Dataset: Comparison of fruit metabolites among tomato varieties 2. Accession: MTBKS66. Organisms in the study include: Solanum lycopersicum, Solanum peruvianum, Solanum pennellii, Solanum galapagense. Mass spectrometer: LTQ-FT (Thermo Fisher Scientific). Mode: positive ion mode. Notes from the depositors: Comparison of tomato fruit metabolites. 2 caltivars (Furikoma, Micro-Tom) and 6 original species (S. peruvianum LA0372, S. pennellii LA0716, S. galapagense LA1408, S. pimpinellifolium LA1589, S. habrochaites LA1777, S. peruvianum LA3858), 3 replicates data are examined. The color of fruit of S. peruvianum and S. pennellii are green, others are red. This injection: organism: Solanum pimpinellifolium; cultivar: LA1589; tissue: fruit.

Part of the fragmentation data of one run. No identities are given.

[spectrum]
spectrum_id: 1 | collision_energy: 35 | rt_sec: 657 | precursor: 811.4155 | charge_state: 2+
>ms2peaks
308.220 [36]
666.410 [162]
679.864 [137]
680.511 [539]
722.894 [196]
728.116 [48]
736.786 [999]
737.398 [278]
738.043 [34]
788.371 [161]
789.023 [86]
793.177 [52]
793.932 [80]
802.162 [61]
995.401 [47]
1065.511 [47]
1066.501 [89]
1164.495 [87]
1165.535 [246]
1166.545 [72]
1222.525 [106]
1223.459 [41]

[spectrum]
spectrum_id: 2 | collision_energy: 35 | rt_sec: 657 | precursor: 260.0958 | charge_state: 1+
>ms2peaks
85.103 [30]
130.049 [992]
131.089 [999]
147.145 [84]
242.156 [63]
243.060 [83]

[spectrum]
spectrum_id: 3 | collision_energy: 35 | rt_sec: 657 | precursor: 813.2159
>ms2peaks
667.084 [112]
667.874 [65]
680.971 [597]
681.804 [298]
682.465 [39]
723.623 [129]
724.538 [81]
728.963 [96]
729.858 [33]
737.420 [999]
738.424 [794]
789.894 [287]
794.641 [117]
795.254 [128]
796.102 [34]
803.694 [148]

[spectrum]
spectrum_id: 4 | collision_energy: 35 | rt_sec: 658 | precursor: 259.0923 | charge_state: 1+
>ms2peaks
130.072 [999]

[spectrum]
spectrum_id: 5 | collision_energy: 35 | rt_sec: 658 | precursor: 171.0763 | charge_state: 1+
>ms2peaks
72.981 [47]
83.949 [50]
93.121 [61]
109.085 [236]
114.137 [62]
115.034 [94]
127.069 [42]
135.104 [255]
136.948 [40]
139.168 [399]
143.063 [283]
147.869 [256]
153.075 [999]
153.881 [53]
157.095 [265]

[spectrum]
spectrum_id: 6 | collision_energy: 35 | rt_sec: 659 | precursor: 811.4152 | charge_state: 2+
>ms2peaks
308.149 [31]
666.263 [141]
667.013 [35]
680.229 [534]
680.971 [127]
723.089 [201]
727.979 [62]
736.785 [999]
737.453 [340]
788.294 [235]
788.937 [84]
793.679 [94]
802.052 [53]
995.572 [42]
1065.410 [44]
1066.435 [78]
1067.556 [30]
1164.434 [97]
1165.502 [212]
1166.513 [69]
1221.669 [58]
1222.583 [78]

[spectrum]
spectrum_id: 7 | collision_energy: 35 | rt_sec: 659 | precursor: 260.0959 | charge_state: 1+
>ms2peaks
84.106 [43]
130.041 [999]
131.036 [879]
147.148 [210]
188.202 [31]
214.189 [81]
228.138 [38]
232.149 [37]
242.212 [175]
243.230 [135]

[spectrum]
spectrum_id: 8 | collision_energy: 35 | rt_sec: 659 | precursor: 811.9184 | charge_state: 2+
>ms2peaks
666.624 [127]
680.363 [403]
681.019 [402]
722.752 [62]
723.547 [145]
736.870 [654]
737.550 [999]
738.369 [39]
789.050 [356]
793.773 [54]
794.439 [122]
802.620 [41]
996.513 [50]
1065.455 [54]
1066.540 [38]
1067.469 [75]
1164.570 [77]
1165.575 [154]
1166.502 [159]
1167.524 [41]
1222.569 [43]
1223.443 [86]

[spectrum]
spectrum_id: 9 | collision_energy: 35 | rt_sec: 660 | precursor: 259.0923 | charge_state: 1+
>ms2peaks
130.030 [999]

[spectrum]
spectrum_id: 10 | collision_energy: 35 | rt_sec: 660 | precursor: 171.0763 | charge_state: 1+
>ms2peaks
72.106 [71]
89.111 [999]
139.092 [68]
143.128 [68]
153.049 [125]

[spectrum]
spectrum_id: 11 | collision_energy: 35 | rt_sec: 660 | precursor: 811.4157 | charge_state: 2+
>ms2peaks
666.140 [123]
666.931 [42]
680.234 [471]
680.997 [134]
722.818 [140]
723.458 [48]
728.095 [47]
736.765 [999]
737.482 [328]
788.453 [200]
793.654 [100]
1065.427 [46]
1066.452 [52]
1164.457 [104]
1165.473 [181]
1166.533 [64]
1221.661 [34]
1222.582 [62]

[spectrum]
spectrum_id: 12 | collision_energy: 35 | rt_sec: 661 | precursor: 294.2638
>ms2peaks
249.035 [999]
276.099 [43]
277.271 [36]

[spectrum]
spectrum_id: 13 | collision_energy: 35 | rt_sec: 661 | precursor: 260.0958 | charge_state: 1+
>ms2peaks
84.057 [44]
130.091 [999]
131.082 [802]
147.157 [268]
204.262 [31]
213.865 [34]
242.112 [146]
243.199 [218]

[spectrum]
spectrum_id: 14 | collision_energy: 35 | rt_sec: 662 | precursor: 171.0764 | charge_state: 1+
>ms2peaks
72.074 [123]
89.115 [999]
139.051 [120]
153.059 [125]

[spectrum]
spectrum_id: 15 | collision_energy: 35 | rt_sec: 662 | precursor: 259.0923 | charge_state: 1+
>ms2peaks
130.089 [999]

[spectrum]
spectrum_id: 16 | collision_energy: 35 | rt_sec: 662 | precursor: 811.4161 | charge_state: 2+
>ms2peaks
666.166 [128]
666.926 [54]
671.919 [31]
680.219 [460]
680.916 [206]
722.728 [74]
723.456 [62]
728.151 [66]
736.786 [999]
737.473 [389]
788.476 [220]
793.347 [62]
794.076 [73]
995.515 [34]
1065.481 [58]
1066.441 [98]
1164.671 [96]
1165.538 [167]
1166.483 [64]
1222.531 [61]

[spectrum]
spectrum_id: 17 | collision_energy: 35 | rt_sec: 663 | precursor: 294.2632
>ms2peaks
173.080 [33]
249.027 [999]
276.040 [45]

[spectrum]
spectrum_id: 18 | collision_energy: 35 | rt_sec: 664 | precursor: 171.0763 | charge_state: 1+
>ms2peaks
73.005 [81]
81.075 [68]
85.032 [33]
96.960 [57]
100.984 [102]
110.962 [59]
130.119 [71]
133.055 [66]
138.988 [410]
141.170 [210]
143.081 [581]
153.114 [999]
154.064 [74]
157.200 [44]

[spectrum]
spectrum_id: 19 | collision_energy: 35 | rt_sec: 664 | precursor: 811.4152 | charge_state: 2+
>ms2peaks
308.196 [36]
666.421 [190]
680.239 [462]
681.045 [128]
722.790 [150]
723.557 [51]
727.986 [36]
736.749 [999]
737.464 [342]
788.316 [160]
789.067 [81]
793.652 [90]
802.209 [38]
995.376 [40]
1065.581 [37]
1066.556 [69]
1164.591 [90]
1165.627 [171]
1166.617 [42]
1222.496 [83]
1223.440 [35]

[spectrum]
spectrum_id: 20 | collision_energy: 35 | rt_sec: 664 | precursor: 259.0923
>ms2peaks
130.068 [999]

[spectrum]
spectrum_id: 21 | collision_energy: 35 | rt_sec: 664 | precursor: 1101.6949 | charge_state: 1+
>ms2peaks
485.324 [185]
486.338 [155]
487.125 [66]
505.405 [41]
515.251 [48]
607.266 [83]
608.304 [75]
620.284 [37]
633.112 [60]
647.281 [185]
648.268 [172]
665.308 [577]
666.367 [999]
745.226 [35]
746.296 [42]
835.143 [61]
892.577 [117]
893.496 [79]
971.510 [62]
989.015 [61]
1044.425 [270]
1084.652 [478]

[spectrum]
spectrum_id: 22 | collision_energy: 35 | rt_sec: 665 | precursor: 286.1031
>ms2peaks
124.064 [999]
240.258 [49]
242.065 [67]
268.069 [70]

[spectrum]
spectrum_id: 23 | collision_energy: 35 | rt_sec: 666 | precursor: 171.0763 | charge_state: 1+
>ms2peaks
109.126 [37]
125.137 [98]
127.126 [75]
129.082 [43]
130.088 [99]
143.096 [167]
153.075 [999]
154.030 [60]

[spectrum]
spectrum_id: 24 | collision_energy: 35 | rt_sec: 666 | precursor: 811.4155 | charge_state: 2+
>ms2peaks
666.245 [126]
667.058 [40]
680.210 [496]
681.065 [170]
722.807 [141]
723.562 [62]
728.571 [41]
736.740 [999]
737.506 [324]
788.534 [259]
789.511 [31]
793.773 [107]
995.518 [42]
1065.359 [40]
1066.430 [64]
1164.540 [79]
1165.519 [185]
1166.533 [74]
1221.744 [31]
1222.561 [76]
1223.509 [32]

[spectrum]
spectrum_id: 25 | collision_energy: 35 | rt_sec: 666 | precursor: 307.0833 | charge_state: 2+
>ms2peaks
130.066 [999]
242.677 [332]
269.581 [339]
270.204 [41]
275.682 [559]
298.592 [952]
355.053 [973]
356.027 [78]
381.017 [35]
409.046 [97]
484.060 [612]
485.130 [40]
538.147 [135]

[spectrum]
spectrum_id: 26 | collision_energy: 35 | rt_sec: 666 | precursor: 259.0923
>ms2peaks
130.064 [999]

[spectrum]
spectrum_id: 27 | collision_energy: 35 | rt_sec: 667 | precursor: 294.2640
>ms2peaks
249.056 [999]
276.197 [44]
277.246 [32]

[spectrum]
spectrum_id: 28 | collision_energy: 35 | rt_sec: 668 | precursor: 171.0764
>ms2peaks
55.063 [35]
72.004 [607]
125.051 [43]
129.078 [146]
130.033 [98]
139.097 [257]
141.018 [33]
143.120 [195]
153.011 [999]

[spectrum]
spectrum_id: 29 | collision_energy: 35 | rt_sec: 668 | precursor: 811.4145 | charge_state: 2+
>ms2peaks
308.189 [36]
665.680 [31]
666.392 [180]
680.224 [559]
680.936 [147]
722.994 [174]
728.072 [86]
736.760 [999]
737.470 [364]
788.579 [267]
794.110 [82]
802.010 [45]
995.405 [32]
1065.319 [40]
1066.369 [100]
1164.539 [90]
1165.475 [176]
1166.490 [75]
1221.573 [31]
1222.578 [74]

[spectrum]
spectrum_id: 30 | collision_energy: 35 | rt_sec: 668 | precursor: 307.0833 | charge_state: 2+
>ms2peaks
130.039 [926]
242.719 [299]
269.561 [352]
275.687 [541]
298.549 [883]
299.223 [128]
355.052 [999]
356.154 [66]
381.058 [68]
409.104 [132]
466.122 [35]
484.093 [608]
485.213 [63]
538.089 [155]

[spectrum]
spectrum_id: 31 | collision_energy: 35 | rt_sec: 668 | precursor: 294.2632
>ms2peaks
249.031 [999]
276.125 [54]

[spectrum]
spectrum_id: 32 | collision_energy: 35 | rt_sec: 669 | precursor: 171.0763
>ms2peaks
89.076 [999]
139.136 [66]
143.164 [32]
153.125 [371]

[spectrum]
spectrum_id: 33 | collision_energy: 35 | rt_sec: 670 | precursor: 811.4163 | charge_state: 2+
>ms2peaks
666.183 [118]
666.854 [46]
679.812 [121]
680.459 [548]
722.749 [139]
723.443 [52]
727.738 [49]
728.339 [46]
736.760 [999]
737.490 [317]
788.560 [261]
793.723 [95]
802.134 [31]
995.372 [48]
1065.425 [49]
1066.532 [93]
1067.519 [35]
1164.543 [79]
1165.504 [141]
1166.496 [57]
1221.677 [41]
1222.561 [64]

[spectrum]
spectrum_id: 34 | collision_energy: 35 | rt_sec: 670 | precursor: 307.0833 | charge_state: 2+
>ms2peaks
130.088 [895]
131.115 [31]
242.716 [327]
269.689 [486]
275.671 [556]
298.576 [923]
299.245 [71]
355.108 [999]
356.199 [81]
380.992 [51]
409.091 [117]
466.222 [33]
484.073 [550]
485.101 [75]
538.066 [154]

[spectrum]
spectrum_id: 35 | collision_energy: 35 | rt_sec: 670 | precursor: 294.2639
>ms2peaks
249.148 [999]
276.160 [41]

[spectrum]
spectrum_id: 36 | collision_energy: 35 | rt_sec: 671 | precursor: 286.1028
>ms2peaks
124.110 [999]
147.158 [37]
175.173 [33]
197.202 [42]
225.145 [34]
240.279 [46]
241.986 [73]
243.275 [38]
268.194 [77]

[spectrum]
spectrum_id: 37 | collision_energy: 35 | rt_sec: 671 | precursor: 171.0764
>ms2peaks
72.088 [152]
111.013 [39]
130.026 [36]
139.172 [213]
153.008 [999]
154.093 [87]

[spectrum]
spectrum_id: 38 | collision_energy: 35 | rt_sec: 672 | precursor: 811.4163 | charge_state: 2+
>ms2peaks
308.248 [40]
666.186 [141]
667.018 [59]
680.232 [478]
680.955 [135]
722.898 [91]
723.513 [54]
727.763 [32]
728.555 [34]
736.824 [999]
737.528 [272]
788.546 [229]
793.573 [92]
794.225 [46]
802.179 [46]
1065.486 [48]
1066.437 [69]
1164.463 [105]
1165.491 [190]
1166.544 [62]
1221.539 [38]
1222.618 [73]

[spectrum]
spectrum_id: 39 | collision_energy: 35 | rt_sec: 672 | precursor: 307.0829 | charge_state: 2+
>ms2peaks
130.069 [999]
131.198 [37]
242.717 [388]
269.694 [460]
275.571 [507]
276.216 [77]
298.568 [972]
299.214 [68]
355.093 [987]
356.093 [104]
381.099 [72]
409.145 [186]
466.248 [40]
484.060 [724]
485.108 [71]
538.193 [151]

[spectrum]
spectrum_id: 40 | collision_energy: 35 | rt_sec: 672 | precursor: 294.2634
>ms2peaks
249.058 [999]
276.144 [70]

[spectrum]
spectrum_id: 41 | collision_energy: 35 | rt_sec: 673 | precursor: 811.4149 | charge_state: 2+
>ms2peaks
666.188 [150]
667.021 [58]
680.258 [487]
680.981 [198]
722.809 [98]
723.590 [58]
728.239 [55]
736.777 [999]
737.489 [377]
788.447 [249]
789.296 [61]
793.446 [76]
794.238 [64]
995.443 [37]
1065.399 [52]
1066.410 [72]
1164.555 [87]
1165.562 [183]
1166.536 [47]
1222.537 [90]

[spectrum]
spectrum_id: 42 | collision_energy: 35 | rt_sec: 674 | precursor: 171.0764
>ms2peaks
72.093 [255]
113.086 [48]
124.889 [64]
127.160 [61]
138.978 [117]
143.049 [90]
147.050 [34]
153.126 [999]
154.116 [49]

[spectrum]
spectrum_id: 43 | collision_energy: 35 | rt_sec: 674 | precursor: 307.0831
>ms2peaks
130.162 [999]
231.049 [39]
276.197 [71]
299.198 [63]

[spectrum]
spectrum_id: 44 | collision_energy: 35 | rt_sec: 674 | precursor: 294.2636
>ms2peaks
249.061 [999]
276.089 [44]

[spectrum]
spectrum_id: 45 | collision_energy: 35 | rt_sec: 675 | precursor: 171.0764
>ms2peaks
111.130 [36]
113.047 [34]
115.051 [33]
125.112 [90]
135.139 [58]
139.085 [201]
153.067 [999]
162.173 [42]

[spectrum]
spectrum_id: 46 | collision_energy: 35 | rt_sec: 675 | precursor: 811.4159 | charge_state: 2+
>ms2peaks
666.135 [150]
666.954 [31]
680.212 [499]
680.989 [141]
722.846 [119]
723.619 [36]
728.401 [40]
736.749 [999]
737.482 [288]
788.440 [222]
794.023 [78]
801.752 [33]
994.501 [31]
995.499 [41]
1065.408 [47]
1066.455 [67]
1164.469 [83]
1165.518 [187]
1166.533 [64]
1221.752 [52]
1222.573 [69]

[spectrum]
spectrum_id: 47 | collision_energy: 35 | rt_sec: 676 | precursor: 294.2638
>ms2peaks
249.039 [999]
276.061 [39]

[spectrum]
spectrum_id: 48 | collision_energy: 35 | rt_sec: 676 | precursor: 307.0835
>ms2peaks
130.124 [999]
131.113 [45]
244.080 [41]
270.215 [48]
275.693 [557]

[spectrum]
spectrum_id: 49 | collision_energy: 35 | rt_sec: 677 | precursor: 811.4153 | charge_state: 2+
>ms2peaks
666.243 [91]
667.008 [50]
680.244 [556]
680.953 [195]
722.751 [118]
723.448 [69]
727.974 [106]
736.755 [999]
737.437 [331]
788.389 [242]
789.190 [74]
793.378 [59]
794.086 [117]
802.109 [47]
995.569 [51]
1065.444 [61]
1066.506 [68]
1164.537 [92]
1165.481 [180]
1166.565 [74]
1222.504 [79]
1223.499 [48]

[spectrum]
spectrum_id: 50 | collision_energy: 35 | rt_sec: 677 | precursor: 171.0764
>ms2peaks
99.032 [37]
125.146 [65]
126.119 [42]
127.005 [111]
135.020 [36]
139.104 [270]
143.103 [51]
153.075 [999]

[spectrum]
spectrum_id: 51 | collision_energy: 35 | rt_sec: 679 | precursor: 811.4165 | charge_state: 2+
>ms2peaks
666.337 [117]
667.037 [44]
680.207 [491]
681.024 [169]
722.793 [134]
723.528 [46]
727.755 [31]
728.531 [44]
736.773 [999]
737.565 [296]
788.274 [137]
788.877 [90]
793.255 [32]
794.092 [49]
802.177 [35]
995.455 [54]
1066.434 [84]
1164.472 [75]
1165.515 [171]
1166.549 [63]
1221.594 [43]
1222.507 [89]

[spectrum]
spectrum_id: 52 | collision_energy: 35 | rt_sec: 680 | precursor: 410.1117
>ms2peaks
127.142 [450]
245.144 [66]
246.055 [36]
248.031 [192]
263.130 [165]
281.151 [306]
288.906 [999]
320.038 [37]
341.975 [420]
392.129 [235]

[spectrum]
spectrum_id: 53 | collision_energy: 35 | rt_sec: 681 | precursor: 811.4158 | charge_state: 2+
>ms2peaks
666.222 [99]
666.906 [39]
680.223 [495]
680.972 [135]
722.875 [110]
723.660 [48]
736.381 [154]
737.047 [999]
737.953 [46]
788.290 [154]
789.049 [50]
793.580 [103]
794.476 [46]
802.039 [33]
995.297 [35]
1065.416 [36]
1066.441 [64]
1164.475 [65]
1165.503 [181]
1166.468 [50]
1221.510 [39]
1222.509 [81]

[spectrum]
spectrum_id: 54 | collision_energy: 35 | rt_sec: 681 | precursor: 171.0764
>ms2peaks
71.977 [190]
89.112 [999]
125.137 [33]
128.021 [44]
139.066 [110]
143.043 [49]
153.099 [195]

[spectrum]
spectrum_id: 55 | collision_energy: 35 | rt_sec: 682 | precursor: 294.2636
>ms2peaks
249.061 [999]
276.019 [88]

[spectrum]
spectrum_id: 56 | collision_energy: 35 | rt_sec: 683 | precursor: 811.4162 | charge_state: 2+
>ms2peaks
666.499 [119]
679.820 [82]
680.517 [410]
723.021 [114]
728.497 [35]
736.936 [999]
788.291 [144]
789.050 [79]
793.649 [92]
802.101 [41]
1065.457 [30]
1066.440 [48]
1164.501 [70]
1165.525 [167]
1166.541 [49]
1221.618 [36]
1222.582 [63]

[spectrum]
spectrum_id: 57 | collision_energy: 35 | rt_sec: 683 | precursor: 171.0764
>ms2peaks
72.045 [158]
89.120 [999]
127.172 [36]
139.184 [177]
143.181 [47]
153.021 [155]

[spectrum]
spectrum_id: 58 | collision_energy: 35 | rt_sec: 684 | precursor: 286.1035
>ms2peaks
124.038 [999]
225.155 [35]
239.755 [33]
241.973 [58]
244.075 [31]
257.995 [66]
268.225 [102]

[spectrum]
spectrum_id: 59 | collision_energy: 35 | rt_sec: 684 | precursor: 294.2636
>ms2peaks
249.051 [999]
276.104 [97]

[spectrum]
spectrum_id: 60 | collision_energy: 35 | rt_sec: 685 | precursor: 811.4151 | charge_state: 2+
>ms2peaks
666.224 [90]
666.836 [47]
680.365 [498]
681.388 [31]
723.096 [147]
727.959 [30]
736.933 [999]
737.935 [46]
788.263 [122]
789.053 [96]
793.639 [91]
802.215 [36]
995.430 [33]
1066.413 [63]
1164.490 [65]
1165.529 [153]
1166.490 [47]
1222.467 [66]
1223.519 [35]

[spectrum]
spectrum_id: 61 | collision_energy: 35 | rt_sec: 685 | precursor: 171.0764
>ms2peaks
57.010 [148]
75.073 [47]
109.104 [622]
110.145 [68]
113.131 [225]
130.125 [243]
153.067 [999]
155.035 [38]

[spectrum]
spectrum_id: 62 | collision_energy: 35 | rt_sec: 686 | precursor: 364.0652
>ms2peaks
152.099 [999]
217.138 [43]

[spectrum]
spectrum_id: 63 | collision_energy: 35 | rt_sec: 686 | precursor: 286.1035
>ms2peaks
124.104 [999]
240.166 [45]
242.024 [34]
243.725 [33]
267.977 [102]
